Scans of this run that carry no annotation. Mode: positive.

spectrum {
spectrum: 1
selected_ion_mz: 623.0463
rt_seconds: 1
393.9679 13%
413.9780 10%
415.9715 15%
455.9875 13%
457.9846 7%
475.9921 17%
477.9886 35%
540.0051 100%
541.0069 11%
558.0170 32%
}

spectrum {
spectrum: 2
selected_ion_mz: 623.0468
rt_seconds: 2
331.9519 11%
393.9694 18%
413.9766 12%
415.9743 13%
455.9872 17%
475.9944 14%
477.9897 39%
540.0049 100%
541.0096 14%
558.0158 36%
}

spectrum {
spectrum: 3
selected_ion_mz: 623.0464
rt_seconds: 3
331.9537 9%
393.9702 20%
413.9758 10%
415.9721 17%
455.9872 20%
475.9920 22%
477.9898 32%
540.0057 100%
541.0078 10%
558.0159 36%
}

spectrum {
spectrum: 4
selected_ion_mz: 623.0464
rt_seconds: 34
289.9414 11%
393.9696 17%
413.9756 12%
415.9748 12%
455.9853 11%
475.9937 18%
477.9877 32%
540.0060 100%
541.0092 10%
558.0165 32%
}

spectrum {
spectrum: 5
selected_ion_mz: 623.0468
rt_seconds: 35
331.9522 6%
393.9682 15%
413.9741 16%
415.9755 10%
455.9870 19%
475.9925 23%
477.9901 41%
540.0058 100%
541.0038 13%
558.0170 29%
}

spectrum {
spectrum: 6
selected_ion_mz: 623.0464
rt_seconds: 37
331.9543 11%
393.9695 16%
413.9778 10%
415.9734 11%
455.9875 19%
475.9912 20%
477.9872 31%
540.0060 100%
541.0071 10%
558.0166 34%
}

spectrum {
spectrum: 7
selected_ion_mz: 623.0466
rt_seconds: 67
331.9530 10%
393.9683 19%
413.9760 17%
415.9690 10%
455.9900 15%
475.9927 24%
477.9896 46%
540.0060 100%
541.0065 10%
558.0186 28%
}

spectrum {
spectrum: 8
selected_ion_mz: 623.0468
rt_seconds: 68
331.9533 13%
393.9702 13%
413.9739 15%
415.9696 12%
455.9873 20%
475.9937 21%
477.9878 39%
540.0059 100%
541.0063 12%
558.0175 34%
}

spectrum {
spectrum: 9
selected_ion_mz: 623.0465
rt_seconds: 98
331.9547 11%
393.9706 18%
413.9757 10%
415.9724 10%
455.9888 17%
475.9914 25%
477.9875 37%
540.0065 100%
541.0088 13%
558.0170 30%
}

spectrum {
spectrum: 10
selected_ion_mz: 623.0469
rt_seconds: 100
331.9544 9%
393.9713 14%
413.9756 8%
415.9717 15%
455.9865 18%
475.9931 19%
477.9902 35%
540.0052 100%
541.0076 11%
558.0141 31%
}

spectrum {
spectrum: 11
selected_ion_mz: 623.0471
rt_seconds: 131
331.9530 9%
393.9720 16%
413.9760 11%
415.9706 11%
455.9862 17%
475.9973 17%
477.9893 34%
540.0067 100%
541.0087 8%
558.0195 25%
}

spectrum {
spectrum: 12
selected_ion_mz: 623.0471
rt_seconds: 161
331.9507 9%
393.9691 21%
413.9763 9%
415.9690 9%
455.9836 18%
475.9926 21%
477.9884 41%
540.0057 100%
541.0051 12%
558.0177 36%
}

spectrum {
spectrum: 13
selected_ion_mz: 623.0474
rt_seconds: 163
393.9720 17%
413.9763 12%
415.9722 14%
455.9872 17%
457.9845 8%
475.9948 19%
477.9896 32%
540.0052 100%
541.0087 8%
558.0151 27%
}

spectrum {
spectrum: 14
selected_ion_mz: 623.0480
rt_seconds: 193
331.9528 9%
393.9701 18%
413.9776 12%
415.9727 14%
455.9878 17%
475.9916 13%
477.9898 31%
540.0057 100%
541.0075 11%
558.0183 30%
}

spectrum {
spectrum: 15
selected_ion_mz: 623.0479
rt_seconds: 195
393.9704 16%
413.9740 7%
415.9688 11%
455.9852 19%
457.9844 5%
475.9909 15%
477.9893 33%
540.0062 100%
541.0049 9%
558.0161 32%
}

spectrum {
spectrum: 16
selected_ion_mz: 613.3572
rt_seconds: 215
415.0052 100%
}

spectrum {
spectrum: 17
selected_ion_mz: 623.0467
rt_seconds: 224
331.9512 9%
393.9714 22%
413.9770 9%
415.9698 11%
455.9858 24%
475.9915 21%
477.9890 31%
540.0057 100%
541.0105 11%
558.0165 32%
}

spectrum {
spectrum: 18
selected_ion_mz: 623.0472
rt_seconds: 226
331.9549 9%
393.9718 14%
413.9762 11%
415.9718 10%
455.9854 16%
475.9947 23%
477.9897 37%
540.0056 100%
541.0101 9%
558.0172 32%
}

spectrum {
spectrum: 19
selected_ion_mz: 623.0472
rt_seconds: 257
351.9585 10%
393.9682 18%
413.9764 10%
415.9720 11%
455.9845 18%
475.9926 21%
477.9874 30%
540.0047 100%
541.0078 11%
558.0170 31%
}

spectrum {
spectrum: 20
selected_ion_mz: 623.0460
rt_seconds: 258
331.9549 12%
393.9695 19%
413.9776 15%
415.9712 14%
455.9888 18%
475.9918 18%
477.9865 39%
540.0042 100%
541.0093 11%
558.0190 43%
}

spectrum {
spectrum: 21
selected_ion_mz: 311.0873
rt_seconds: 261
92.0490 66%
108.0435 72%
127.0482 7%
141.0526 12%
154.0596 16%
155.0670 9%
156.0096 28%
156.0755 100%
173.0563 16%
245.1008 7%
}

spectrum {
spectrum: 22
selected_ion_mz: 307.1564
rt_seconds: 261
65.0395 9%
92.0485 49%
108.0431 40%
125.0588 11%
141.0504 20%
154.0597 14%
156.0112 22%
156.0752 100%
218.0174 12%
245.0994 13%
}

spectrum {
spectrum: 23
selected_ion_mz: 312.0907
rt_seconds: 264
92.0485 24%
108.0438 31%
155.0660 11%
156.0095 48%
156.0760 100%
157.0127 6%
157.0809 9%
218.0200 20%
230.0823 5%
245.1008 17%
}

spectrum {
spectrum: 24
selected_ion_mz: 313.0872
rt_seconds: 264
92.0491 26%
108.0425 41%
123.0415 9%
154.0612 7%
155.0682 10%
156.0101 53%
156.0753 100%
218.0200 15%
245.1030 16%
311.0775 33%
}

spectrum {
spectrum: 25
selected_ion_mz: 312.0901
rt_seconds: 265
92.0481 21%
108.0431 35%
154.0602 13%
156.0102 40%
156.0746 100%
157.0793 10%
173.0568 14%
218.0243 11%
230.0770 10%
245.0999 28%
}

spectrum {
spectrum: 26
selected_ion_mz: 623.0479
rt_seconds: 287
331.9490 6%
393.9702 23%
413.9749 8%
415.9707 11%
455.9923 19%
475.9945 24%
477.9890 36%
540.0067 100%
541.0115 8%
558.0160 36%
}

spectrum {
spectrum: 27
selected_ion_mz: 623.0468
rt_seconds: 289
393.9707 17%
413.9780 11%
415.9691 13%
455.9850 13%
457.9817 6%
475.9903 18%
477.9877 38%
540.0082 100%
541.0085 10%
558.0184 37%
}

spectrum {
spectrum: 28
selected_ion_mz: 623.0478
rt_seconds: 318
331.9558 10%
351.9604 7%
393.9705 21%
413.9747 10%
415.9716 11%
455.9878 16%
475.9912 18%
477.9880 38%
540.0055 100%
558.0142 29%
}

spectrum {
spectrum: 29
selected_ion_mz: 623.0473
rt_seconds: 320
331.9541 11%
393.9713 16%
413.9737 11%
415.9714 15%
455.9881 20%
475.9946 22%
477.9889 38%
540.0056 100%
541.0093 10%
558.0166 35%
}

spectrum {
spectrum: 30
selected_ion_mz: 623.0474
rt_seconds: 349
331.9528 9%
393.9702 20%
413.9741 12%
415.9739 11%
455.9861 22%
475.9933 19%
477.9860 43%
540.0047 100%
541.0098 10%
558.0175 36%
}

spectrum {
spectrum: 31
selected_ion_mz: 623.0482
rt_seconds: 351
289.9404 8%
393.9699 17%
413.9781 13%
415.9740 12%
455.9885 21%
475.9949 19%
477.9886 33%
540.0050 100%
541.0112 11%
558.0164 25%
}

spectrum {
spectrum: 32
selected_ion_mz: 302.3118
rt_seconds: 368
70.0637 34%
84.9590 15%
88.0743 98%
98.9745 12%
102.0909 38%
105.0688 12%
106.0851 65%
139.0058 26%
284.2931 100%
285.3003 12%
}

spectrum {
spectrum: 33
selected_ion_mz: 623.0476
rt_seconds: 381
331.9545 11%
393.9700 19%
413.9773 17%
415.9747 13%
455.9876 17%
475.9934 21%
477.9895 49%
540.0056 100%
541.0082 15%
558.0138 33%
}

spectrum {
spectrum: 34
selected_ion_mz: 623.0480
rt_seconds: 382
351.9592 7%
393.9710 17%
413.9784 12%
415.9720 12%
455.9881 19%
475.9956 16%
477.9880 30%
540.0047 100%
541.0044 13%
558.0181 31%
}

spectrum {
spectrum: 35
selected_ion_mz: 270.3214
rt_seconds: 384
93.0700 5%
102.1271 5%
112.0987 4%
114.1283 6%
114.9187 6%
184.2025 7%
186.2198 100%
187.2228 9%
}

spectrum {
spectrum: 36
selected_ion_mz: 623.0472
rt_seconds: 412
331.9555 8%
393.9689 19%
415.9713 10%
455.9862 10%
457.9814 7%
475.9930 15%
477.9872 34%
540.0062 100%
541.0076 12%
558.0129 26%
}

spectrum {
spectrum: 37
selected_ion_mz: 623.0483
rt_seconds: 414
331.9541 11%
393.9713 21%
413.9805 9%
415.9742 11%
455.9877 19%
475.9924 21%
477.9897 38%
540.0070 100%
541.0062 15%
558.0179 33%
}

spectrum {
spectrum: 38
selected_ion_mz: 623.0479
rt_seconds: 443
331.9543 6%
393.9685 15%
413.9744 9%
415.9757 10%
455.9867 21%
475.9937 12%
477.9899 37%
540.0048 100%
541.0047 12%
558.0161 36%
}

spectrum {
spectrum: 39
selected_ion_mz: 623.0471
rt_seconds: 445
331.9516 12%
351.9604 10%
393.9691 29%
413.9751 9%
415.9701 12%
455.9828 16%
475.9966 20%
477.9900 35%
540.0058 100%
558.0164 27%
}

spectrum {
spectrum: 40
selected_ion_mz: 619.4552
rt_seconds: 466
331.9553 11%
351.9514 7%
393.9753 17%
413.9781 8%
415.9728 8%
455.9900 11%
475.9942 21%
477.9888 38%
540.0059 100%
558.0167 25%
}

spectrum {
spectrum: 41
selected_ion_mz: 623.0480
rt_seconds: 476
331.9525 8%
393.9680 16%
413.9760 12%
415.9738 9%
455.9891 18%
475.9937 13%
477.9889 36%
540.0076 100%
541.0057 11%
558.0165 38%
}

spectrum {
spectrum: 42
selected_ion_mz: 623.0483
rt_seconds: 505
226.9482 10%
331.9486 10%
393.9701 22%
413.9767 11%
455.9935 26%
475.9944 33%
477.9862 51%
540.0061 100%
541.0098 15%
558.0168 38%
}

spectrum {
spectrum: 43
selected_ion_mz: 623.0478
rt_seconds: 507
287.9457 9%
393.9690 20%
413.9804 13%
415.9736 16%
455.9898 17%
475.9926 21%
477.9879 49%
540.0052 100%
541.0113 16%
558.0156 30%
}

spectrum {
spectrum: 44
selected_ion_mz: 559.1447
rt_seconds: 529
80.9450 52%
90.9744 44%
123.0405 97%
158.9629 100%
179.0753 60%
193.0865 46%
197.0737 40%
199.9870 48%
216.9216 64%
223.0904 45%
}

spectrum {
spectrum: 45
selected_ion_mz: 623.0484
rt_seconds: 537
331.9483 8%
393.9706 12%
413.9786 19%
415.9644 10%
455.9879 19%
475.9897 24%
477.9865 41%
540.0070 100%
541.0140 8%
558.0206 37%
}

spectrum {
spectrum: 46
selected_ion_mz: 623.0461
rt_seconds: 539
289.9392 13%
331.9503 20%
393.9744 27%
413.9806 12%
415.9687 16%
455.9894 18%
475.9895 36%
477.9914 54%
540.0082 100%
558.0181 35%
}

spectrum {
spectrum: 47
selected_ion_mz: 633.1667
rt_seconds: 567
123.0379 23%
137.0548 26%
158.9593 26%
197.0751 25%
209.0787 34%
226.9509 100%
235.1304 23%
237.0730 22%
285.1300 21%
357.0671 20%
}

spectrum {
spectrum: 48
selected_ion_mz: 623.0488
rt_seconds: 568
216.9226 8%
367.1790 8%
415.9701 10%
455.9903 22%
457.9893 8%
475.9945 12%
477.9882 31%
540.0075 100%
541.0082 11%
558.0195 26%
}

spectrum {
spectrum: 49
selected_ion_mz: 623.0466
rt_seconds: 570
265.8694 9%
393.9695 11%
415.9746 22%
455.9877 21%
457.9894 6%
475.9945 15%
477.9975 18%
540.0045 100%
541.0062 9%
558.0154 30%
}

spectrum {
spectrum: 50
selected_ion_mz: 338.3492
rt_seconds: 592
69.0690 100%
81.0685 64%
83.0841 89%
93.0684 62%
95.0837 66%
97.0998 87%
100.0744 64%
107.0847 65%
121.1003 63%
135.1158 64%
}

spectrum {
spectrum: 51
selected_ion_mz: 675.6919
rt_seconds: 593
97.1003 4%
128.1046 4%
135.1155 5%
149.1312 4%
200.9524 5%
303.3036 15%
321.3144 37%
322.3169 6%
338.3411 100%
339.3443 33%
}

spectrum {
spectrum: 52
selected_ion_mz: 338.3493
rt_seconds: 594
69.0693 82%
81.0689 71%
83.0846 100%
93.0690 49%
95.0843 74%
97.0640 50%
97.0999 98%
100.0746 65%
107.0839 54%
135.1152 68%
}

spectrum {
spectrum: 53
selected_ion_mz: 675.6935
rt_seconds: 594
83.0839 6%
114.0912 7%
121.1000 6%
149.1316 6%
303.3045 21%
304.3058 8%
321.3150 31%
322.3176 6%
338.3410 100%
339.3441 23%
}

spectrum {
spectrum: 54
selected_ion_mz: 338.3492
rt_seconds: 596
69.0692 100%
79.0539 53%
81.0688 61%
83.0848 100%
93.0687 68%
95.0844 82%
97.1000 87%
107.0845 65%
121.1004 66%
135.1153 56%
}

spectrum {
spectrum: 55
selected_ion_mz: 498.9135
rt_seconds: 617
90.9750 35%
123.0400 38%
137.0554 13%
158.9630 70%
181.0850 13%
184.8849 18%
226.9510 100%
237.1069 24%
252.8723 28%
497.2337 14%
}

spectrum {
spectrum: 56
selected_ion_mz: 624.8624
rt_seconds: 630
216.9188 4%
226.9487 11%
622.0305 100%
623.0321 12%
}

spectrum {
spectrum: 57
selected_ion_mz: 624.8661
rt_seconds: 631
158.9626 7%
195.0967 5%
216.9210 9%
226.9486 9%
477.9871 5%
540.0082 12%
558.0134 4%
622.0291 100%
623.0309 19%
}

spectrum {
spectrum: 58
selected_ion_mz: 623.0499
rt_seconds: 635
90.9774 20%
123.0402 22%
158.9625 44%
216.9214 54%
226.9490 72%
237.1047 17%
415.9744 20%
478.0042 27%
540.0031 100%
558.0254 17%
}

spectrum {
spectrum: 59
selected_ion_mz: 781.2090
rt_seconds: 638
193.0834 50%
197.0783 43%
200.9514 57%
216.9228 78%
225.0686 33%
226.9518 100%
237.1058 55%
293.1023 34%
311.1416 38%
344.8675 38%
}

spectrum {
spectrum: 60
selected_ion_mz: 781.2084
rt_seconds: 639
123.0371 39%
158.9609 90%
179.0706 35%
200.9496 56%
209.0783 38%
216.9216 100%
226.9486 86%
295.1510 38%
311.1384 41%
341.1583 34%
}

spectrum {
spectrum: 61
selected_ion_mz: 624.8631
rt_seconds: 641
158.9647 4%
216.9245 7%
226.9494 9%
477.9888 5%
540.0062 10%
622.0291 100%
623.0300 16%
}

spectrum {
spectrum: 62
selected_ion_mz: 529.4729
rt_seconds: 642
90.9766 96%
123.0400 55%
158.9628 100%
179.1020 38%
181.0843 54%
200.9522 80%
209.0765 37%
226.9516 94%
237.1106 39%
527.4417 71%
}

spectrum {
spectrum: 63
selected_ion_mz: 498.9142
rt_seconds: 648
90.9753 15%
123.0398 13%
137.0573 6%
158.9630 47%
181.0797 9%
226.9506 100%
237.1073 10%
311.1461 8%
367.1705 5%
497.2573 9%
}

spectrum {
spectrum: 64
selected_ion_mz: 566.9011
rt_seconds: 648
137.0560 10%
158.9609 15%
193.0826 7%
195.1001 6%
209.0736 7%
226.9511 100%
239.0881 8%
294.9387 12%
362.9228 15%
565.2590 6%
}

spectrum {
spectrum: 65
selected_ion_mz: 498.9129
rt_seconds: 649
90.9754 23%
123.0407 20%
158.9624 66%
179.0699 11%
216.9191 9%
226.9500 100%
227.9550 11%
237.1094 13%
497.2327 12%
497.2700 9%
}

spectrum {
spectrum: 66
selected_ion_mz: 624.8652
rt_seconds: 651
123.0418 4%
216.9195 6%
226.9506 11%
477.9883 5%
540.0027 10%
622.0298 100%
623.0287 17%
}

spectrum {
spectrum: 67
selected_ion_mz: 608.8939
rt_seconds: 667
64.9763 15%
123.0379 11%
158.9627 12%
177.0885 10%
200.9507 100%
216.9208 12%
226.9519 14%
237.1103 9%
293.1284 9%
336.9243 16%
}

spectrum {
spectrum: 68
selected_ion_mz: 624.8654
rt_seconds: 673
158.9647 7%
216.9234 3%
226.9504 11%
540.0051 10%
622.0293 100%
623.0352 17%
}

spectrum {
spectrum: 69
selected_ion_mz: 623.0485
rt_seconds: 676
158.9619 21%
200.9529 19%
216.9216 52%
226.9493 100%
237.1100 21%
251.1239 17%
475.9872 20%
477.9818 27%
540.0064 69%
558.0151 20%
}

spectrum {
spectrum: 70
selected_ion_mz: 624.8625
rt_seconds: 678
200.9503 3%
216.9215 5%
226.9506 13%
477.9853 5%
540.0074 7%
558.0125 5%
622.0295 100%
623.0287 14%
}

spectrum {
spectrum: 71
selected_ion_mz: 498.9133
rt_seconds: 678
83.0597 6%
90.9745 21%
123.0397 12%
158.9628 55%
179.0665 6%
195.0986 7%
226.9499 100%
237.1091 8%
367.1761 9%
497.2295 10%
}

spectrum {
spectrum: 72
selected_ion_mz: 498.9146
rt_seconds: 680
90.9757 14%
123.0419 12%
158.9621 48%
179.0666 6%
181.0815 10%
197.0755 10%
209.0759 11%
226.9504 100%
253.1036 8%
497.2351 10%
}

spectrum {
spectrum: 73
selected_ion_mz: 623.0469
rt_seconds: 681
90.9756 44%
123.0428 26%
158.9631 32%
200.9517 25%
216.9189 53%
218.9165 25%
226.9510 55%
477.9877 41%
540.0023 100%
558.0217 46%
}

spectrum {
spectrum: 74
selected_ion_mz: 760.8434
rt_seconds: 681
123.0419 14%
181.0849 13%
200.9494 10%
216.9230 39%
218.9223 10%
226.9516 100%
294.9380 10%
352.9010 11%
362.9272 18%
420.8806 14%
}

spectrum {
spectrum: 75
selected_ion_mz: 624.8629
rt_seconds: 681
123.0401 5%
137.0552 4%
158.9639 7%
200.9500 3%
216.9214 8%
226.9505 11%
540.0037 10%
558.0167 5%
622.0300 100%
623.0279 13%
}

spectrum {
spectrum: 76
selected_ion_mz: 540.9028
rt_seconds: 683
181.0824 7%
197.0773 14%
200.9511 100%
209.0820 7%
226.9510 18%
251.1214 8%
253.1020 8%
295.1481 8%
336.9255 34%
539.2886 13%
}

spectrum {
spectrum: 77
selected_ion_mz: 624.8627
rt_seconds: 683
158.9636 4%
200.9505 4%
216.9234 8%
226.9519 11%
455.9822 4%
477.9883 5%
540.0032 10%
558.0184 5%
622.0298 100%
623.0352 13%
}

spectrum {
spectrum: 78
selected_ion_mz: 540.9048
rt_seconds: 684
83.0605 8%
123.0396 19%
137.0562 7%
181.0847 9%
200.9506 100%
226.9511 22%
237.1098 15%
336.9250 22%
351.1709 7%
539.2764 10%
}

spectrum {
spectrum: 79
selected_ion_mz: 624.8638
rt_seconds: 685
158.9602 4%
200.9507 3%
216.9213 10%
226.9504 15%
477.9907 6%
540.0060 11%
558.0192 4%
622.0291 100%
623.0317 16%
}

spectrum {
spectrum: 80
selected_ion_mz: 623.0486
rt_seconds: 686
158.9625 42%
200.9492 78%
209.0803 21%
216.9227 67%
226.9501 96%
235.1321 23%
295.1499 29%
477.9831 64%
540.0060 100%
558.0258 25%
}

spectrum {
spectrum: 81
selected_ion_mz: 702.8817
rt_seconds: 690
123.0404 7%
158.9616 20%
200.9496 12%
216.9223 13%
221.1119 7%
226.9507 100%
228.9631 6%
294.9348 10%
309.1328 7%
362.9254 17%
}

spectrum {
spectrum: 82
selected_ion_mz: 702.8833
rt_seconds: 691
90.9759 8%
123.0427 8%
158.9628 18%
179.0673 6%
200.9523 11%
226.9502 100%
251.1287 6%
294.9364 6%
362.9240 11%
430.9165 9%
}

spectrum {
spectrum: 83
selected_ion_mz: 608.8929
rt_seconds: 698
123.0405 8%
177.0847 6%
193.0835 6%
200.9510 100%
218.9178 7%
226.9509 10%
267.1280 5%
272.9722 5%
336.9257 22%
404.9187 7%
}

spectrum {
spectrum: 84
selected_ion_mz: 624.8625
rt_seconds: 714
158.9644 9%
200.9516 4%
216.9205 13%
226.9499 19%
393.9679 4%
475.9960 5%
477.9855 4%
540.0024 8%
622.0297 100%
623.0329 15%
}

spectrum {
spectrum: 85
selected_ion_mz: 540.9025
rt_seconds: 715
123.0394 14%
124.0463 11%
158.9641 11%
200.9498 100%
209.0777 12%
223.0914 9%
251.0844 9%
253.1016 11%
411.2269 10%
539.2730 10%
}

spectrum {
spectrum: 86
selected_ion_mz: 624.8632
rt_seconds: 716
123.0406 4%
158.9626 8%
200.9481 4%
216.9199 12%
226.9487 16%
477.9860 7%
540.0052 14%
558.0193 4%
622.0287 100%
623.0300 19%
}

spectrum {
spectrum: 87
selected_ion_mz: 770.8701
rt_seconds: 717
90.9765 9%
137.0583 9%
158.9643 16%
216.9215 10%
226.9505 100%
294.9386 9%
336.9322 12%
344.2316 10%
362.9272 37%
430.9138 20%
}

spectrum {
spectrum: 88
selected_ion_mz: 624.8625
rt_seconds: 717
158.9631 7%
216.9204 7%
218.9176 4%
226.9484 14%
477.9867 6%
540.0069 7%
558.0143 4%
622.0288 100%
623.0341 14%
}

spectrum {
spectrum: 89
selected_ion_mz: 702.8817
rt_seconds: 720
158.9628 16%
197.0815 7%
200.9480 8%
216.9205 9%
226.9506 100%
294.9368 12%
298.9686 7%
362.9258 44%
430.9056 6%
701.3788 6%
}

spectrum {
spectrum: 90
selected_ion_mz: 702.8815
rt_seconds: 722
123.0394 7%
158.9621 14%
197.0816 5%
216.9178 9%
218.9144 5%
226.9501 100%
227.9501 8%
294.9403 8%
299.0484 6%
362.9212 14%
}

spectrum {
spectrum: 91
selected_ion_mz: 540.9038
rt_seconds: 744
123.0401 10%
137.0555 8%
179.0700 9%
200.9510 100%
221.1119 7%
226.9511 13%
251.1297 7%
295.1476 7%
336.9270 19%
539.2844 16%
}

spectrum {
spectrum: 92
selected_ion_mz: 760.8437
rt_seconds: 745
90.9760 9%
158.9633 11%
216.9208 23%
218.9144 10%
226.9509 100%
352.8991 27%
354.8951 13%
362.9237 9%
420.8824 20%
488.8740 12%
}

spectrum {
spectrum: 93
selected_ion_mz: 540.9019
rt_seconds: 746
123.0404 9%
158.9609 9%
181.0808 11%
200.9512 100%
216.9189 10%
226.9489 14%
237.1071 9%
268.9617 9%
336.9275 21%
539.2806 21%
}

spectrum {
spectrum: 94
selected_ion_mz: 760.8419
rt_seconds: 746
158.9623 21%
200.9531 14%
216.9212 57%
218.9179 13%
226.9501 100%
336.9229 9%
352.8949 27%
420.8845 26%
556.8554 11%
757.6436 10%
}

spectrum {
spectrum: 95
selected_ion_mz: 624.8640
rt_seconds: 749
158.9638 8%
200.9505 3%
216.9216 12%
226.9498 15%
352.8984 4%
455.9859 3%
540.0058 10%
622.0283 100%
623.0308 17%
}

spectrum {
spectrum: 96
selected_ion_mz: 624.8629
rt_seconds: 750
90.9764 6%
158.9626 8%
216.9218 11%
226.9477 19%
251.1229 3%
477.9867 5%
540.0109 8%
558.0144 5%
622.0286 100%
623.0371 16%
}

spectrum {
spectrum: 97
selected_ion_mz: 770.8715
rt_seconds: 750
123.0415 11%
158.9661 15%
216.9185 11%
226.9491 100%
271.1194 10%
294.9385 15%
362.9245 20%
425.2085 8%
430.9119 26%
767.7305 12%
}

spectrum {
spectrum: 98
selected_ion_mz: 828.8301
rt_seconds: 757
158.9634 10%
216.9207 26%
218.9173 11%
226.9506 100%
295.1475 12%
352.8962 47%
362.9253 21%
420.8828 25%
430.9112 10%
488.8729 19%
}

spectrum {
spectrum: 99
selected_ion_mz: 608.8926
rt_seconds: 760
64.9761 6%
90.9763 9%
123.0407 11%
197.0804 9%
200.9507 100%
201.9551 6%
226.9482 9%
251.1283 5%
336.9261 16%
605.4066 5%
}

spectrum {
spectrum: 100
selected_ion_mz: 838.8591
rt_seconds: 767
158.9653 10%
200.9530 10%
216.9207 9%
226.9510 100%
336.9245 14%
362.9262 80%
430.9142 56%
431.9203 9%
498.9042 18%
566.8782 22%
}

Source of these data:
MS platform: maXis
This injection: run type: blank
Project: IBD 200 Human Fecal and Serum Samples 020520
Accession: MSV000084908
